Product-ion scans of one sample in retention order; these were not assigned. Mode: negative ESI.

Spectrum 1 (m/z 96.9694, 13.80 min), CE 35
1) 88.6174=679
2) 79.9571=8641
3) 78.9588=10000

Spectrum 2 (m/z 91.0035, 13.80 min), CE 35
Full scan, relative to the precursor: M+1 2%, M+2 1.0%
1) 84.9918=9277
2) 68.6696=8301
3) 61.3448=10000
4) 54.9081=8779
5) 52.3034=7622
6) 50.6098=8784
7) 50.2827=8994

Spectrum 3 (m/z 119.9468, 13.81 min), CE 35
1) 102.0001=991
2) 100.0473=947
3) 88.9758=933
4) 62.9847=837
5) 61.9881=10000
6) 56.9915=867

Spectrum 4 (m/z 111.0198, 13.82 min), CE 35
1) 97.9830=7744
2) 87.6869=6733
3) 84.2868=6973
4) 78.9587=10000
5) 66.1360=7183

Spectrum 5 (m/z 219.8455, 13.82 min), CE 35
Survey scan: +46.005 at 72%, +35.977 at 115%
1) 173.5543=10000
2) 167.2970=2590
3) 161.1698=2717
4) 149.4177=2969
5) 129.8668=3240
6) 114.3981=2803
7) 102.0814=3147
8) 91.1323=2483
9) 69.7682=2441
10) 69.2164=2483
11) 63.6191=2673
12) 61.8625=2372
13) 59.7198=2620
14) 53.6609=2703

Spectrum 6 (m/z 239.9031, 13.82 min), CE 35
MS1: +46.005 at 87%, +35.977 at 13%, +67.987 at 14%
1) 234.5824=9087
2) 228.9696=8975
3) 193.3778=9365
4) 139.4742=9810
5) 98.5906=8247
6) 97.6721=9956
7) 95.3709=9639
8) 93.7648=8931
9) 76.1732=9849
10) 76.1449=7974
11) 74.2923=9014
12) 73.1855=7983
13) 66.0987=10000
14) 51.4503=8755

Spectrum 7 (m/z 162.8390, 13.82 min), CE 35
1) 162.8385=10000
2) 155.5509=4888
3) 154.0157=5317
4) 116.2766=4373
5) 107.4062=5742
6) 100.4333=5728
7) 97.7233=4666
8) 79.8165=5005
9) 75.7312=4631
10) 54.7205=4697
11) 50.2711=4495

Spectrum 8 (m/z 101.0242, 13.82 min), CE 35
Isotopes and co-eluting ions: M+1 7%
1) 94.0838=9575
2) 84.1015=9326
3) 69.0582=9185
4) 66.0636=10000

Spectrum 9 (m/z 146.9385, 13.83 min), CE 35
1) 61.9881=10000

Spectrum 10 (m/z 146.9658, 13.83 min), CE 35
1) 61.9881=10000

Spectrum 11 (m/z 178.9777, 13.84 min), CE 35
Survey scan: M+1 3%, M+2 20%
1) 178.9771=773
2) 141.0472=357
3) 134.9877=8330
4) 94.9927=702
5) 90.9978=10000
6) 59.8863=322

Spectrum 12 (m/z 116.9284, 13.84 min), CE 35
1) 116.9282=7725
2) 99.9255=10000
3) 95.0108=450
4) 79.0993=464
5) 73.0290=1851

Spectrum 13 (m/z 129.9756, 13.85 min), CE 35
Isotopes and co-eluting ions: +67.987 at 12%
1) 107.6981=126
2) 61.9881=10000
3) 57.8190=128
4) 57.7455=127
5) 51.8410=119

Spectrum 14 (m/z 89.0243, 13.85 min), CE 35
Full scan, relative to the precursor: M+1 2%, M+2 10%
1) 89.0242=10000
2) 72.9190=1792
3) 64.9448=2047
4) 57.0489=2175

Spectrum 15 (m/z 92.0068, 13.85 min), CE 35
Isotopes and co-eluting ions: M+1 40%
1) 85.6273=9712
2) 72.4725=10000
3) 61.4209=9600
4) 60.4808=9351
5) 59.7165=8433
6) 58.2463=7705
7) 53.7690=9292

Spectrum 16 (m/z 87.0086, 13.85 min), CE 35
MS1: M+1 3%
1) 63.3258=9639
2) 57.9492=10000

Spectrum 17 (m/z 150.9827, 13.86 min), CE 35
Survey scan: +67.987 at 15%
1) 127.1170=3853
2) 112.9061=4163
3) 106.9926=10000
4) 88.8883=4084
5) 68.8891=3865
6) 63.0028=9326

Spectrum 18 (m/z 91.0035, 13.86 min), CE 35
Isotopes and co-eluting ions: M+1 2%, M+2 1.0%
1) 86.2687=10000
2) 80.4802=8599
3) 73.5019=7520
4) 60.9109=7793
5) 57.3185=8281
6) 51.6998=7466

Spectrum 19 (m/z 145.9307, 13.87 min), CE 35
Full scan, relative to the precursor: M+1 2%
1) 101.3640=2448
2) 90.2542=2173
3) 82.8147=2181
4) 79.6053=2224
5) 78.4748=2051
6) 72.2464=2588
7) 63.3931=2246
8) 62.7836=2233
9) 61.9879=10000
10) 52.8839=2018
11) 51.8957=2054

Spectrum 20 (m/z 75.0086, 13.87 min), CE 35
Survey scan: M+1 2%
1) 75.0084=10000
2) 70.6235=1310
3) 65.9684=1493
4) 64.6739=1298
5) 63.1195=1301
6) 63.0533=1274
7) 62.4547=1364
8) 59.0846=1392
9) 56.9221=1274
10) 55.2222=1333
11) 54.9196=1317
12) 52.5663=1317
13) 51.9687=1375
14) 51.0721=1277

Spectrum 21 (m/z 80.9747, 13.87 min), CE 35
1) 79.2542=6694
2) 69.3791=10000
3) 67.5312=6416
4) 66.4863=6182
5) 53.0347=7466

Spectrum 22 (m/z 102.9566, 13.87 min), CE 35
1) 101.0711=8267
2) 94.0239=9443
3) 91.8669=7734
4) 66.0110=10000

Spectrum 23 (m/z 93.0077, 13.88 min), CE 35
1) 65.9749=8540
2) 65.5976=9224
3) 61.7865=9009
4) 60.5125=9468
5) 50.8914=10000

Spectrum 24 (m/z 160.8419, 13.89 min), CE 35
1) 160.8416=10000
2) 149.9986=5117
3) 104.9857=6084
4) 76.1650=4392

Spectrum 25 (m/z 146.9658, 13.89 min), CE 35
1) 61.9881=10000

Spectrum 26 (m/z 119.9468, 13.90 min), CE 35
1) 99.6072=1060
2) 61.9881=10000
3) 57.9299=1062
4) 57.6759=1126
5) 57.6577=934

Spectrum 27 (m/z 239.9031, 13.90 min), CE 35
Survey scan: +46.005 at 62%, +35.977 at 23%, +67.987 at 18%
1) 224.8242=7158
2) 224.1532=7617
3) 192.2294=7632
4) 181.9556=7705
5) 164.1775=7876
6) 157.9362=9316
7) 69.0009=10000
8) 68.9979=7378

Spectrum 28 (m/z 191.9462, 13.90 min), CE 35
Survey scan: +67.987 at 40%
1) 162.8034=1000
2) 72.8820=1020
3) 71.9658=1061
4) 61.9881=10000

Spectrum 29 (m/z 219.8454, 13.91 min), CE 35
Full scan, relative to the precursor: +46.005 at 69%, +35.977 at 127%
1) 219.8449=8745
2) 171.5552=7935
3) 117.3173=10000
4) 98.7717=8228
5) 85.5228=8140
6) 79.4151=8008
7) 72.5311=9780
8) 50.3084=7349

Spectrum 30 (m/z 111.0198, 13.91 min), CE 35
1) 106.8196=5386
2) 99.1848=4836
3) 84.3616=5679
4) 78.9585=10000
5) 76.1827=4482
6) 75.5122=6562
7) 75.2263=7417
8) 60.2947=5127
9) 55.5986=5151
10) 54.9994=5430
11) 50.6725=4668

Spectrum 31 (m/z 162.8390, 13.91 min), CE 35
1) 162.8389=10000
2) 144.8250=6436
3) 125.0619=6865
4) 118.9923=7300
5) 51.8985=6099

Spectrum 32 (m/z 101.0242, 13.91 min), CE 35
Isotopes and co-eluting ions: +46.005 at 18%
1) 73.6379=10000
2) 60.6849=9517
3) 58.2041=8579
4) 53.8240=8398

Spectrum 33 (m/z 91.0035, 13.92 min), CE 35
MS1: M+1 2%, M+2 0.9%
1) 87.6530=8677
2) 69.9172=10000

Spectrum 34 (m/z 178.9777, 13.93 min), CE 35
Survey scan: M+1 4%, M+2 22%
1) 178.9773=1242
2) 134.9876=10000
3) 128.0711=455
4) 119.9760=460
5) 94.9926=810
6) 90.9978=9917
7) 53.8955=335

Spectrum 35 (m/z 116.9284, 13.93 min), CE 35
1) 116.9282=7266
2) 99.9255=10000
3) 73.0291=1831
4) 70.0589=473

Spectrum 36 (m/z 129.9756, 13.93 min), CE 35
1) 114.7344=125
2) 103.8637=147
3) 61.9881=10000
4) 51.1926=141
5) 50.6352=146

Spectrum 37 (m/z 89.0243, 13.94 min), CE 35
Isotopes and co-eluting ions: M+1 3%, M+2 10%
1) 89.0242=10000
2) 86.5190=1869
3) 78.5901=1898
4) 73.3073=1647
5) 59.9819=1760
6) 57.4420=1936
7) 55.8369=1882
8) 55.6166=1704
9) 52.7801=1991
10) 52.4050=1700

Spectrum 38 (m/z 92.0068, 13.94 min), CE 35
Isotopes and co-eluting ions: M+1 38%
1) 81.6161=8711
2) 64.6109=9780
3) 64.4794=9829
4) 63.7788=10000

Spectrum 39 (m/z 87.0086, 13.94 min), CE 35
1) 87.0087=7666
2) 79.4873=7603
3) 78.6575=8359
4) 77.2167=9805
5) 64.5934=8228
6) 64.4851=9634
7) 51.2555=10000

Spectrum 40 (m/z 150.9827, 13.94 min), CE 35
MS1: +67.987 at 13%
1) 144.1377=8096
2) 73.0370=8823
3) 63.0028=10000
4) 61.9303=8120
5) 58.0107=7778

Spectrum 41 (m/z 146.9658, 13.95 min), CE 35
1) 61.9881=10000

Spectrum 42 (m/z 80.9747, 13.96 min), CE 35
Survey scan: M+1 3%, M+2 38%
1) 67.1881=8970
2) 66.3591=8516
3) 62.7247=8853
4) 56.7452=7969
5) 55.6308=10000

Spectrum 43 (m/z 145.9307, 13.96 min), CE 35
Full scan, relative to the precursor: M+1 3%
1) 124.0615=5498
2) 73.1055=4343
3) 61.9879=10000
4) 59.0666=5361
5) 51.0645=4207

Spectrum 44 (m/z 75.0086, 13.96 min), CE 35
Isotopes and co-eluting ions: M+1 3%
1) 75.0085=10000
2) 72.3465=1564

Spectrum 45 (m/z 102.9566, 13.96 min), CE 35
1) 98.3289=9541
2) 80.3342=8149
3) 73.8693=7778
4) 57.2044=9458
5) 55.5187=10000

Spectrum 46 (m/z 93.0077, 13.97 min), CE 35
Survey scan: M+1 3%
1) 79.9822=10000
2) 72.6495=8247
3) 72.1239=9409
4) 59.3226=9121

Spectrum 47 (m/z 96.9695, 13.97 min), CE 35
1) 79.9571=8886
2) 78.9587=10000
3) 63.9477=606

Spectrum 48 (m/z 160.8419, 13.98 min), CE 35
1) 160.8416=10000
2) 150.0149=8154
3) 150.0018=9365
4) 149.9812=9331
5) 149.9747=7544
6) 111.9115=7109

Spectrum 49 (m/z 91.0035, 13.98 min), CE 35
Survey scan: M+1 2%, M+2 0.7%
1) 77.1593=10000
2) 51.9485=8105
3) 51.9003=7959

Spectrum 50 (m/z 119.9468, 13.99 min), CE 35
1) 115.3050=941
2) 88.3671=995
3) 88.2999=960
4) 84.3542=956
5) 61.9881=10000
6) 52.3733=854

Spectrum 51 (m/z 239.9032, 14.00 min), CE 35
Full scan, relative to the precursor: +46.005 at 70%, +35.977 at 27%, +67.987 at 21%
1) 127.8406=10000
2) 108.0872=9830
3) 100.0909=9697
4) 80.0596=9640

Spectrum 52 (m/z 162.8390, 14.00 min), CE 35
1) 162.8383=10000
2) 136.8549=4373
3) 128.1003=4658
4) 61.0350=5137
5) 57.9357=3938
6) 55.0254=4583

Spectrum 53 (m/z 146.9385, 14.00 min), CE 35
1) 61.9881=10000

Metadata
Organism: Vibrio cholerae
Mass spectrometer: Thermo Fusion Orbitrap
This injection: material: bacterial cells; method: rp neg; strain: N16961 background; factor: mutanat; sample source: Bacterial origin
Title: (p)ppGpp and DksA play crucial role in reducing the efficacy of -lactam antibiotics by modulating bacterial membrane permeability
